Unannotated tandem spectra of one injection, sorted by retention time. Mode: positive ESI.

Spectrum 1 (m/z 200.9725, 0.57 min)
59.0825:648 64.9775:922 79.0406:835 119.8797:792 128.1423:999 163.1384:865

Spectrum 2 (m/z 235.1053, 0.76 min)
111.0531:167 113.9630:43 131.9737:59 133.1008:23 151.0384:496 175.1107:34 175.1475:27 189.1263:36 189.1629:25 207.1003:22 217.0847:26 217.1215:43 217.1587:42 235.1050:999

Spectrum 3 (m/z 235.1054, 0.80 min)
111.0531:171 113.9631:23 131.9736:37 151.0384:476 165.0906:23 175.0740:27 175.1108:19 175.1475:26 189.0905:21 189.1271:23 217.0842:35 217.1213:41 217.1584:33 235.1053:999

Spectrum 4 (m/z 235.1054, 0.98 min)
111.0530:171 119.0850:17 151.0383:484 161.0961:16 163.0276:22 175.0749:24 175.1482:18 189.0909:18 189.1269:21 207.0527:89 217.0837:28 217.1210:39 217.1578:29 235.1063:999

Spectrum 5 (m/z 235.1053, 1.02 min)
111.0531:160 151.0383:459 175.0742:17 175.1108:21 179.1056:16 189.0897:21 189.1627:17 193.1216:18 207.0530:43 207.1005:17 217.0844:29 217.1218:31 217.1588:27 235.1048:999

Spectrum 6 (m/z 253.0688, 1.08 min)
161.0595:18 165.0901:25 175.1105:23 179.0674:26 193.0829:35 193.1216:18 207.0626:34 207.1008:31 211.1098:31 217.1206:33 235.0938:37 235.1114:32 235.1319:46 253.0671:999

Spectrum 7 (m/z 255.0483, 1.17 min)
98.9777:33 111.0437:63 165.0520:78 167.0701:53 168.9970:40 209.0438:60 211.0568:76 216.7501:35 237.0360:63 237.0737:112 237.1487:50 239.7445:40 241.8579:33 255.0464:999

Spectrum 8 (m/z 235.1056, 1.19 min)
111.0531:177 151.0383:460 175.0744:17 175.1102:21 175.1466:15 189.0890:16 189.1263:26 193.1210:15 217.0848:26 217.1207:28 217.1575:23 235.1043:999

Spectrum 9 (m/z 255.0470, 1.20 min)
109.1395:31 139.0360:40 165.0515:49 167.0669:31 173.0941:29 174.9363:30 182.0906:31 197.0406:34 226.9235:31 227.1053:54 237.0379:33 237.0732:133 237.0907:33 255.0461:999

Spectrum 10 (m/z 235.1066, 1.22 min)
111.0531:170 121.1012:14 149.0599:16 151.0384:466 175.1121:18 189.0910:24 189.1644:16 207.1015:20 217.0135:15 217.0854:25 217.1232:26 217.1589:31 235.1064:999

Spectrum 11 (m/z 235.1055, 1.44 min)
111.0531:170 151.0384:432 175.1100:20 189.0541:14 189.1263:19 189.1622:14 193.0840:16 207.1003:15 217.0116:24 217.0478:14 217.0843:24 217.1205:19 217.1582:26 235.1063:999

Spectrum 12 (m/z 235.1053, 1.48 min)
111.0532:161 123.0802:18 151.0386:481 161.0952:19 175.0749:20 175.1118:19 175.1479:19 189.0909:27 193.0857:19 217.0134:27 217.0850:29 217.1212:35 217.1588:33 235.1061:999

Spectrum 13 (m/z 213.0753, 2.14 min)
111.0436:81 121.0644:85 125.0593:96 139.0750:126 149.0590:178 151.0738:76 153.0541:320 167.0698:690 177.0540:112 181.0495:97 185.0952:71 195.0644:371 195.1011:92 213.0728:999

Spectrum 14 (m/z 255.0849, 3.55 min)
191.1062:32 195.0622:999 219.1008:47 237.1103:54 255.0833:384

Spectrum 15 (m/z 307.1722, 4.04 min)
185.1360:999 186.1393:78 307.1725:763

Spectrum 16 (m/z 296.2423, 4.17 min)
56.0590:370 60.0452:373 78.0939:404 99.0619:443 119.9940:393 126.0080:430 236.0940:901 238.1136:472 250.1087:483 264.1235:530 278.1044:999 278.1414:775

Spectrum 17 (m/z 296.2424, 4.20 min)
92.8871:441 95.9516:344 102.0777:320 122.9115:361 173.1081:363 173.9230:344 186.0839:447 236.0944:997 250.1123:382 253.9032:365 273.0414:383 278.1078:886 278.1427:999

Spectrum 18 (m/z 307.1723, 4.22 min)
185.1358:999 186.1392:75 307.1723:820

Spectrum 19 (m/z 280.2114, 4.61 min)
94.0644:171 99.0107:97 101.0587:255 176.0703:903 204.0654:453 220.1043:123 222.0758:999 233.1552:104 234.1116:349 257.0396:161 262.1073:423 262.1440:283 262.1791:175 268.0912:111

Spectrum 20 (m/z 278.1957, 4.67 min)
85.8736:398 110.0294:402 116.0058:426 137.9505:423 145.8566:437 150.0624:464 154.8288:476 218.0802:519 232.0996:710 232.1395:979 246.1122:999 260.0924:986 260.1306:882 260.1653:408

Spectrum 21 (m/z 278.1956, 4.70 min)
61.0487:334 64.0231:296 68.9001:290 104.8694:275 109.0649:455 149.0595:336 150.0627:570 165.0893:279 188.0786:290 206.0882:608 214.1315:351 260.0103:481 260.1328:999 260.1625:290

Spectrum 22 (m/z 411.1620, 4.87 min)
209.0772:65 225.0723:45 239.0879:57 265.1033:56 279.1186:47 281.0997:53 293.0980:45 293.1350:49 307.1140:70 351.1035:52 351.1398:88 379.1348:73 393.1507:62 411.1595:999

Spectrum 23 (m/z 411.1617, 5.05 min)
195.0630:49 209.0773:72 211.0950:51 225.0727:61 235.0951:49 237.1100:49 251.0888:47 293.0999:49 307.1146:84 311.1090:53 351.1405:77 379.1352:95 393.1499:57 411.1615:999

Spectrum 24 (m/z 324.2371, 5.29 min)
66.0914:276 87.0436:432 93.9979:341 134.9722:277 135.0772:283 152.0562:999 165.0447:285 167.0751:557 209.0763:291 239.1458:302 261.0620:324 264.1282:850 300.1495:320 306.1366:538

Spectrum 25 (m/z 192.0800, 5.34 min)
152.0597:19 155.0483:13 160.0746:12 169.0641:348 192.0797:999

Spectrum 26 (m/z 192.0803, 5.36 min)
127.1105:28 152.0633:30 164.0780:25 168.9759:31 169.0641:356 174.0890:23 192.0802:999

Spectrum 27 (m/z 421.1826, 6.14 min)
251.0882:47 263.0887:43 275.1243:40 281.8199:36 303.1561:56 339.1757:57 359.1833:45 361.1617:53 375.1747:40 377.1920:67 387.8887:38 389.1957:39 403.2069:53 421.1768:999

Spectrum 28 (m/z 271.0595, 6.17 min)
211.0746:5 225.1264:6 243.0636:5 243.1007:8 253.0856:7 253.1209:8 253.1586:5 271.0592:999

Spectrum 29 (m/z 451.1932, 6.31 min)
155.0695:462 179.0688:348 193.0840:506 205.1429:334 223.0938:594 235.0945:497 237.1107:472 263.1253:355 265.1411:537 347.1828:999 351.1404:438 389.2307:344 405.1884:597 433.2191:498

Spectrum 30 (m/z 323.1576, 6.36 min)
137.0957:34 161.1317:11 165.0902:16 166.0831:59 180.0624:301 195.0616:11 198.0730:10 259.1692:14 263.1253:13 263.1606:15 277.1781:48 305.1722:23 323.1539:999

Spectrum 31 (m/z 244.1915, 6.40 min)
163.1478:88 180.1741:147 181.1582:69 198.1844:76 208.1691:46 226.1794:999 227.1631:34

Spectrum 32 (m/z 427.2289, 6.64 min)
77.0176:51 95.0852:49 139.0749:83 196.0652:47 211.0954:49 223.0927:68 229.1425:69 257.1354:47 267.1194:72 284.2260:46 295.1506:57 311.1455:67 425.3000:43 427.2295:999

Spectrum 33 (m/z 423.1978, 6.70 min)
151.0744:42 195.0643:39 207.0999:38 209.0789:56 225.0735:41 237.1104:50 251.0895:39 265.1049:72 279.1210:47 309.1663:41 323.1475:36 363.1789:54 391.1711:49 423.1932:999

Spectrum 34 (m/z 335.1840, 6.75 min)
225.1629:51 243.1733:359 271.1683:84 289.1786:999 317.1722:30 335.1812:640

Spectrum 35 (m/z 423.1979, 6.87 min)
121.0277:54 195.0624:43 209.0796:39 223.0932:81 235.0939:46 251.0889:66 267.1201:47 279.1198:63 305.1719:45 363.1771:80 365.1913:41 377.1911:41 405.1347:40 423.1934:999

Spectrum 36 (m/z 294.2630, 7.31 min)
53.0048:802 57.0618:796 82.8764:837 100.1148:863 138.9888:903 160.0618:791 232.7958:999

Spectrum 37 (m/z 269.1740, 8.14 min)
95.0850:331 109.1008:619 123.1165:435 139.0749:425 153.0906:628 163.1477:680 165.1633:937 167.1062:276 181.0854:340 205.1582:436 209.1529:999 233.1528:413 251.1633:483 269.1700:544

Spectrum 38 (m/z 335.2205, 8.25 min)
99.0435:40 109.1003:22 133.1006:86 151.1113:50 179.1059:192 193.0831:27 201.1634:44 207.1369:27 243.2094:60 253.1942:43 271.2046:150 289.2149:225 317.2098:144 335.2180:999

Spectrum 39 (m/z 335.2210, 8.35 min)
89.0594:72 93.0693:28 109.1008:36 145.1004:25 167.1065:26 199.1480:21 201.1633:315 247.1684:36 253.1951:23 271.2051:101 289.2152:36 299.1992:23 317.2101:68 335.2179:999

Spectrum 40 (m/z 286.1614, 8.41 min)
142.1219:53 155.0547:315 156.0567:50 172.0389:82 173.0433:131 174.0350:999 186.0695:32 186.0845:51 226.1503:33 258.0488:47

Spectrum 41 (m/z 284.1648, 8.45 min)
61.0536:50 64.0163:49 64.9919:50 73.9074:47 113.0412:52 155.0552:282 172.0396:999 197.2051:56 235.1618:52 249.0378:49 261.0398:86 268.0489:78 281.0376:152 284.1671:280

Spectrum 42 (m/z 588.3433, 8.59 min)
51.9705:11 73.9140:12 74.9839:12 120.1252:12 137.0583:12 139.8984:12 168.0838:17 218.7537:12 278.1359:141 333.2035:55 473.0771:12 490.8023:11 530.3076:286 588.3500:999

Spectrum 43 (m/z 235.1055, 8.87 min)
111.0533:220 151.0387:557 152.0420:26 235.1057:999

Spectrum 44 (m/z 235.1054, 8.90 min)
111.0532:170 151.0386:449 235.1055:999

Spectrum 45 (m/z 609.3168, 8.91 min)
123.0801:25 131.0487:63 189.1111:37 195.0976:101 211.0930:179 227.1273:93 249.1083:39 292.7935:19 365.1927:23 393.1822:24 399.2366:53 421.2180:586 437.2122:323 609.3215:999

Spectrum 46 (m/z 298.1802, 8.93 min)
155.0548:233 172.0397:999 198.1041:35 298.1807:143

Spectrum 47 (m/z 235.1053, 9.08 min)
111.0531:162 151.0384:443 235.1053:999

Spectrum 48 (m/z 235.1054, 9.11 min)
111.0532:164 151.0385:447 235.1055:999

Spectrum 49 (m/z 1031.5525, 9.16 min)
148.1479:51 219.7456:58 395.3529:62 480.2269:51 607.1768:52 626.3134:55 648.5132:60 716.1211:61 789.4255:123 833.9659:65 995.4944:108 1006.9746:58 1013.5438:486 1031.5525:999

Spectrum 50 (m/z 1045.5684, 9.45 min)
650.5851:37 771.4111:76 995.5201:147 1013.5395:999 1045.5658:161

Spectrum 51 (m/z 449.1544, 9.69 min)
243.0466:31 271.0775:36 383.0981:51 385.1136:36 403.1212:200 408.1252:141 421.1325:951 426.1377:999 444.1485:933 449.1584:180

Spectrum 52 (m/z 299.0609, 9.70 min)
81.0697:589 95.0851:626 109.1004:577 197.1321:769 211.1458:502 239.1423:401 241.1574:356 253.1946:818 255.1738:497 271.2040:420 271.2372:322 281.1509:552 281.1884:999 282.1416:929

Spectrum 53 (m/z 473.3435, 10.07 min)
473.2829:468 473.3399:999

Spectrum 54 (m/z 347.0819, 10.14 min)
95.0910:6 109.1010:11 123.0801:12 133.0575:7 133.1003:9 180.2202:6 223.1136:7 223.1669:6 248.1548:6 286.7052:7 301.2155:6 311.1987:11 329.2458:11 347.0814:999

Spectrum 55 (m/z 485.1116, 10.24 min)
51.0660:13 54.0578:13 85.1008:21 109.1005:12 133.1003:27 137.1315:22 139.1126:14 158.0072:13 307.1613:14 347.2325:14 404.3667:14 442.3094:13 470.1859:13 485.1112:999

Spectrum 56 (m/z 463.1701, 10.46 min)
379.0987:35 397.1129:84 417.1386:225 422.1413:108 435.1485:999 440.1534:718 458.1642:681 463.1726:132

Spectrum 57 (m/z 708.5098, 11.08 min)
73.9577:435 81.0555:440 116.1524:444 124.0195:440 141.8486:434 187.8049:532 280.1616:432 356.2309:459 459.8996:435 495.2605:919 551.3240:999 596.7462:503 607.3837:460 659.2999:503

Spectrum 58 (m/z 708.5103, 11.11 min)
77.9072:603 101.1171:667 112.9793:694 126.1548:605 194.2095:618 203.8768:613 392.8572:730 416.4895:655 417.4418:713 558.3034:999 575.8136:743

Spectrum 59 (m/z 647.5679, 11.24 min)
51.9813:17 60.9144:19 64.0330:25 110.8572:21 294.0863:33 312.3589:26 313.2759:25 329.3525:25 458.6576:24 594.9272:24 621.7912:25 644.8753:26 647.5615:999

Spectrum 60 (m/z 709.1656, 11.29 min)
94.0675:7 105.0619:7 123.9217:9 172.0705:7 201.8797:7 229.9490:7 240.1418:8 247.0340:8 386.6750:8 423.1988:8 445.7829:7 603.6616:11 637.5198:7 709.1649:999

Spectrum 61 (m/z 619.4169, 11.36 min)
153.0515:33 159.0997:20 181.0831:49 329.1525:20 349.1608:138 363.1767:79 439.3402:52 447.3048:63 461.3260:77 467.3729:102 489.3539:187 499.3540:42 521.3535:21 619.4230:999

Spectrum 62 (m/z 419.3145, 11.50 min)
71.0859:401 85.1008:343 106.9170:52 113.8430:48 149.0228:999 169.8374:55 173.1178:58 195.9134:60 311.7894:76 400.8133:54 419.3137:101

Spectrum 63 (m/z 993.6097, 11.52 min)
201.1116:39 313.2367:111 401.2156:44 481.2762:182 482.2796:45 535.3232:183 536.3218:45 681.3801:113 682.3757:31 735.4156:36 736.4227:24 881.4687:32 882.4775:20 993.6083:999

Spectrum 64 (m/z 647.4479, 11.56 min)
92.1074:50 181.0828:109 195.0980:126 228.1793:75 369.2221:51 377.1880:100 385.1740:157 391.2083:429 453.3564:80 467.3683:116 475.3383:297 489.3535:406 572.9630:59 647.4391:999

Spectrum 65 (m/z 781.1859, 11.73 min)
73.0677:27 81.0213:23 85.9819:23 113.8603:22 254.7492:24 267.0144:29 312.0048:27 452.5326:26 609.2455:28 641.9315:23 677.2356:24 727.3578:23 775.9543:26 781.1849:999

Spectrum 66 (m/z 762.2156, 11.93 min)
91.0569:340 167.0551:631 211.0933:221 239.0945:328 241.0925:280 299.0609:683 300.0620:501 301.0583:999 302.0595:241 357.0671:281 359.0284:290 360.0304:246 361.0248:651 362.0250:280

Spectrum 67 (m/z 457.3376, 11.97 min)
120.9657:703 171.0137:32 233.0906:999 251.1014:157 274.1175:38 345.2152:648 363.2260:75

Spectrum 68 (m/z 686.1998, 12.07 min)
91.0568:436 167.0546:326 225.0416:296 239.0936:504 240.0950:140 241.0913:178 299.0603:232 301.0584:136 355.0696:230 356.0692:154 357.0668:303 359.0268:901 360.0272:486 361.0250:999

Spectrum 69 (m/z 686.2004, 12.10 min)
91.0569:428 167.0551:339 223.0632:361 225.0425:366 239.0943:450 240.0942:116 241.0911:146 285.0081:138 299.0611:581 355.0690:547 357.0686:242 359.0275:999 360.0273:411 361.0250:966

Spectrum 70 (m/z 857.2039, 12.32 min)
95.0075:18 102.1240:18 194.1303:17 223.1500:16 244.9933:16 278.9466:19 394.1053:20 410.2178:19 517.8067:20 683.7337:18 751.7559:22 857.2015:999

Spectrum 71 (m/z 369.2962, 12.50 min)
61.9057:5 117.0391:6 171.0884:7 189.8603:6 190.1920:5 211.2214:6 214.0616:6 249.0747:6 266.1637:6 274.8868:6 278.7546:6 324.3256:13 331.3651:6 369.2958:999

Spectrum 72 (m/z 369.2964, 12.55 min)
51.9009:6 94.1222:6 114.1018:6 156.8116:8 163.0702:7 183.9845:8 276.0762:7 286.8995:7 324.3232:14 369.2963:999

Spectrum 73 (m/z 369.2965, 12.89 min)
56.9016:5 60.9460:5 63.0083:6 69.9195:5 71.0003:7 96.8736:6 101.8874:7 151.9068:7 240.2675:7 276.3455:6 311.1208:10 324.3246:13 369.2959:999

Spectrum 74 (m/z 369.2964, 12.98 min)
119.8831:6 128.0664:6 296.3178:7 299.7664:7 304.8817:7 324.3261:14 369.2960:999

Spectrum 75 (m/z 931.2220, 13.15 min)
60.9832:27 127.8461:23 222.7891:24 516.3438:22 543.0128:24 552.0067:25 620.1913:23 642.3705:27 812.0836:27 931.2200:999

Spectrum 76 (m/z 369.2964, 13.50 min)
58.9383:6 88.0311:6 174.9342:6 177.0890:6 208.1847:7 233.0376:7 273.1400:7 299.2608:8 324.3251:15 333.7777:7 369.2958:999

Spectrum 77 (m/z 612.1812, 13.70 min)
91.0569:418 167.0549:326 239.0942:586 240.0947:174 241.0912:272 285.0085:202 299.0607:358 300.0608:166 301.0583:328 355.0688:620 356.0693:377 357.0666:999 375.0777:220 420.9919:203

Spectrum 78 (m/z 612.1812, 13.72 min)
91.0569:437 167.0548:250 239.0942:605 240.0947:178 241.0912:255 285.0084:221 299.0606:379 300.0611:168 301.0582:357 355.0687:638 356.0691:382 357.0667:999 375.0768:199 420.9922:200

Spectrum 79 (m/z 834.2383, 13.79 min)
91.0570:282 149.0442:235 167.0550:639 225.0422:293 239.0944:805 240.0955:262 299.0608:999 300.0613:458 301.0585:415 355.0688:818 356.0698:466 357.0666:567 359.0266:356 361.0249:311

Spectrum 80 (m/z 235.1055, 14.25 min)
111.0531:164 131.9743:18 151.0385:505 211.9274:20 217.0863:20 217.1226:18 217.1592:17 226.8928:30 235.1060:999

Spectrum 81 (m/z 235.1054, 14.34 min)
111.0532:171 131.9737:18 151.0386:506 211.9259:24 217.0860:19 217.1214:22 217.1588:16 226.8931:23 235.1061:999

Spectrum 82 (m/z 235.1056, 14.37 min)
111.0531:170 151.0385:481 217.1226:16 235.1059:999

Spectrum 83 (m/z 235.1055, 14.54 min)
111.0531:161 151.0385:452 217.1220:22 235.1061:999

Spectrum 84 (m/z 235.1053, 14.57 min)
111.0529:165 151.0383:476 217.0853:16 217.1594:19 235.1058:999

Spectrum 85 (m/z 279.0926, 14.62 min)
53.9973:9 65.9520:11 84.1019:11 104.0097:11 128.0814:12 146.8367:11 149.9714:11 158.9097:11 199.9193:11 219.0540:17 255.8767:18 261.1469:19 273.9176:12 279.0925:999

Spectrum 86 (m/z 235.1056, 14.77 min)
111.0531:182 151.0385:499 217.0855:17 217.1200:24 217.1588:19 235.1062:999

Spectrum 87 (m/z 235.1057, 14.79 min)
111.0532:152 151.0386:473 217.1232:15 217.1594:15 235.1062:999

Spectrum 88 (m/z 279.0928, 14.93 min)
56.9685:11 122.9156:13 135.1172:11 159.8890:12 183.0336:12 219.0589:11 230.0739:12 255.8796:13 261.1089:16 261.1502:22 279.0928:999

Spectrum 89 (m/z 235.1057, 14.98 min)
111.0532:170 151.0386:480 189.0913:16 217.0859:19 217.1583:18 235.1063:999

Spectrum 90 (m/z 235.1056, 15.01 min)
111.0533:153 151.0387:455 217.0851:15 217.1223:18 217.1574:16 235.1059:999

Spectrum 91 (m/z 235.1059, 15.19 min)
111.0532:161 151.0385:485 161.0965:18 175.1475:18 189.0918:28 189.1269:18 193.1227:19 207.1022:24 217.0857:36 217.1234:29 217.1585:23 235.1062:999

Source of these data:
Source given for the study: environmental samples
MS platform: LTQ Orbitrap Elite
Material: sea spray aerosol on filter
Study: IB2020 Ocean-Air transport Non-targted MS/MS pos/neg mode (Full Dataset)
Accession: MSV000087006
